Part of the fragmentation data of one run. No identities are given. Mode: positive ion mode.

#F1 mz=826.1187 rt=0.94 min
                   MZ    relative abundance
-------------------------------------------
             624.0320                    24
             623.0326                   139
             622.0289                   999
             205.0965                   134
             189.0735                    37
             188.0701                   282

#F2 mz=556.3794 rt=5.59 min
                   MZ    relative abundance
-------------------------------------------
             556.3743                   999
             538.3747                    70
             529.3846                   121
             528.3802                   130

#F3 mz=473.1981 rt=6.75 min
                   MZ    relative abundance
-------------------------------------------
             473.1966                   126
             355.2168                    28
             337.2741                   999
             337.2027                    51
             319.1898                    30
             306.2811                   207
             263.2386                    59
             246.9908                    29
             173.0220                    30
             155.0097                    26
             151.1465                    39
             149.1326                    30
             133.1002                    26
             123.1183                    37
             109.0980                    24
              98.9811                    24
              95.0843                    39
              93.0698                    24

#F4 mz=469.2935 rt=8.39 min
                   MZ    relative abundance
-------------------------------------------
             469.2938                   999
             466.5371                    89
             344.2248                   106
             343.2255                   398

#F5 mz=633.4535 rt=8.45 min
                   MZ    relative abundance
-------------------------------------------
             633.4567                   999
             184.0729                   166

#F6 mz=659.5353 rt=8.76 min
                   MZ    relative abundance
-------------------------------------------
             659.5328                   230
             643.5329                    61
             642.5276                   168
             641.5286                   271
             380.3041                    51
             379.2935                   179
             362.2875                   213
             361.2863                   999
             359.2629                    84
             345.2637                    78
             344.2607                   292
             290.2143                   106
             273.1828                    83
             255.1700                    43
             245.1922                    76
             184.0731                   321
             163.0753                    43
             151.0754                    71

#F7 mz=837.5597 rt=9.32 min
                   MZ    relative abundance
-------------------------------------------
             820.5515                   200
             819.5486                   353
             534.4861                   125
             520.2659                   192
             517.4818                   470
             516.4779                   999
             304.0777                   230
             286.0676                   679
             268.0583                   203
             250.0460                   208
             235.2240                   184
             234.2220                   797
             217.1953                   153
             184.0730                   194
             184.0368                   288
             152.0703                   125
             142.0260                   209
             127.0381                   133

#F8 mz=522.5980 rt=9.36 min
                   MZ    relative abundance
-------------------------------------------
             522.5966                   999
             184.0712                   130

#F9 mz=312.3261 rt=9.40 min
                   MZ    relative abundance
-------------------------------------------
             312.3254                   999
              88.0762                   110

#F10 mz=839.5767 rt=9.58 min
                   MZ    relative abundance
-------------------------------------------
             822.5699                   388
             821.5662                   603
             537.5079                   180
             536.5013                   339
             522.2792                   160
             519.4984                   225
             518.4937                   557
             304.0783                   144
             286.0678                   999
             268.0562                   280
             250.0470                   446
             236.2372                   467
             208.2058                   421
             184.0730                   186
             184.0361                   469
             152.0695                   238
             142.0262                   375
             127.0383                   164

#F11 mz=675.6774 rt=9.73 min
                   MZ    relative abundance
-------------------------------------------
             339.3446                   245
             338.3417                   999
             322.3185                    60
             321.3150                   223
             304.3078                    30
             303.3047                   132
             212.1995                    31
             184.0728                   494
             156.1374                    29
             149.1319                    38
             142.1221                    31
             139.1117                    29
             135.1166                    44
             128.1061                    35
             114.0914                    31
             111.1164                    45
             109.1013                    31
              97.1007                    38

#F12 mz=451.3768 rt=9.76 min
                   MZ    relative abundance
-------------------------------------------
             451.3765                   999

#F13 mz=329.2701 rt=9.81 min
                   MZ    relative abundance
-------------------------------------------
             327.3456                   195
             326.3395                    54
             284.2946                    49
             209.2090                   132
             208.2056                   421
             206.1900                    26
             185.0765                    67
             184.0727                   999
             124.9982                   173
             104.0992                    26
              86.0966                    54
              82.0663                    47

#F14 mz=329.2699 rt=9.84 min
                   MZ    relative abundance
-------------------------------------------
             286.3032                    28
             285.2958                    47
             284.2921                    28
             209.2093                    98
             208.2059                   668
             185.0797                    24
             184.0732                   999
             124.9993                   190
              95.0836                    27
              86.0968                    54
              60.0832                    24

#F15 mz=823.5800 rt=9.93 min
                   MZ    relative abundance
-------------------------------------------
             600.4736                    23
             522.5198                    74
             521.5118                   393
             520.5092                   999
             504.5044                    23
             503.5016                   115
             502.4993                   253
             336.3255                    65
             305.9793                    41
             304.0776                   108
             286.0677                    99
             268.0553                    92
             250.0482                    40
             220.0377                   179
             208.2062                    54
             206.1022                    34
             188.0907                    56
             184.0726                   184

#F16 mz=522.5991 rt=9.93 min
                   MZ    relative abundance
-------------------------------------------
             522.5970                   999
             381.3265                    35
             270.3133                    32
             184.0727                   133

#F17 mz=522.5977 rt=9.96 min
                   MZ    relative abundance
-------------------------------------------
             522.5984                   999
             481.2656                    18
             381.3267                    16
             184.0725                   133

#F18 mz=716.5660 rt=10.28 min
                   MZ    relative abundance
-------------------------------------------
             716.5570                    48
             699.5610                    66
             698.5596                    73
             575.5054                    61
             537.5130                    47
             536.5046                   225
             520.5096                    83
             519.4973                   124
             518.4955                   354
             507.4939                    50
             506.4953                    83
             328.3223                    43
             236.2372                   156
             226.2158                   127
             209.2087                    95
             208.2056                   898
             196.2064                   160
             184.0731                   999

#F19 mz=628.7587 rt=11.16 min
                   MZ    relative abundance
-------------------------------------------
             628.7618                   999
             438.2871                    85
             351.2237                    55

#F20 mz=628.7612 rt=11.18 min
                   MZ    relative abundance
-------------------------------------------
             628.7601                   999
             496.3318                    60
             409.7678                    73
             175.1352                    63

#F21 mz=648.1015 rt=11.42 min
                   MZ    relative abundance
-------------------------------------------
             648.1082                   999
             496.3219                    36
             447.2972                    53
             380.7433                    36

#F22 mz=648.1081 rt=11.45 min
                   MZ    relative abundance
-------------------------------------------
             648.1049                   999
             409.2716                    51
             264.2641                    84

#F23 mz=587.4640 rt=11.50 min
                   MZ    relative abundance
-------------------------------------------
             587.4666                   999
             585.4506                   448
             585.3752                    44
             529.3881                    51

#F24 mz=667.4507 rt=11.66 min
                   MZ    relative abundance
-------------------------------------------
             667.4514                   999
             652.4307                    40
             651.7427                    42
             651.4391                    55
             475.2941                    48
             311.2946                    40

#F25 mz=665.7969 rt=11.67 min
                   MZ    relative abundance
-------------------------------------------
             651.7609                   929
             533.3173                   941
             452.2878                   999
             417.2603                   929

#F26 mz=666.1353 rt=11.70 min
                   MZ    relative abundance
-------------------------------------------
             621.4136                   999

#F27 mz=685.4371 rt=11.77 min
                   MZ    relative abundance
-------------------------------------------
             685.4371                   999

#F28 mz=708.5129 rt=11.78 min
                   MZ    relative abundance
-------------------------------------------
             708.5112                    33
             665.4609                    79
             664.4579                   406
             663.4550                   988
             610.4070                    22
             609.3951                   101
             608.3950                   418
             607.3937                   999
             553.3336                    70
             552.3333                   316
             551.3286                   919
             497.2738                    47
             496.2709                   221
             495.2652                   592
             440.2091                    24
             439.2060                    86

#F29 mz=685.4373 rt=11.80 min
                   MZ    relative abundance
-------------------------------------------
             685.4370                   999

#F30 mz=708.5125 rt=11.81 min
                   MZ    relative abundance
-------------------------------------------
             708.5072                    34
             665.4589                    63
             664.4567                   401
             663.4532                   813
             609.4030                    86
             608.3965                   385
             607.3926                   999
             553.3359                    48
             552.3328                   318
             551.3286                   808
             497.2730                    24
             496.2709                   168
             495.2685                   615
             440.2093                    27
             439.2022                    95

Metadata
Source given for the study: food metagenome
Acquired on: maXis
Preparation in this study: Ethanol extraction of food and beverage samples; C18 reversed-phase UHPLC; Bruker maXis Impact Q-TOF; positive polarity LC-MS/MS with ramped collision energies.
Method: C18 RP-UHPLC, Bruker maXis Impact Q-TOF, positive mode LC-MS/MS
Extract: ethanol
Material: food and beverage
Dataset: Global Foodomics dataset 3500
Accession: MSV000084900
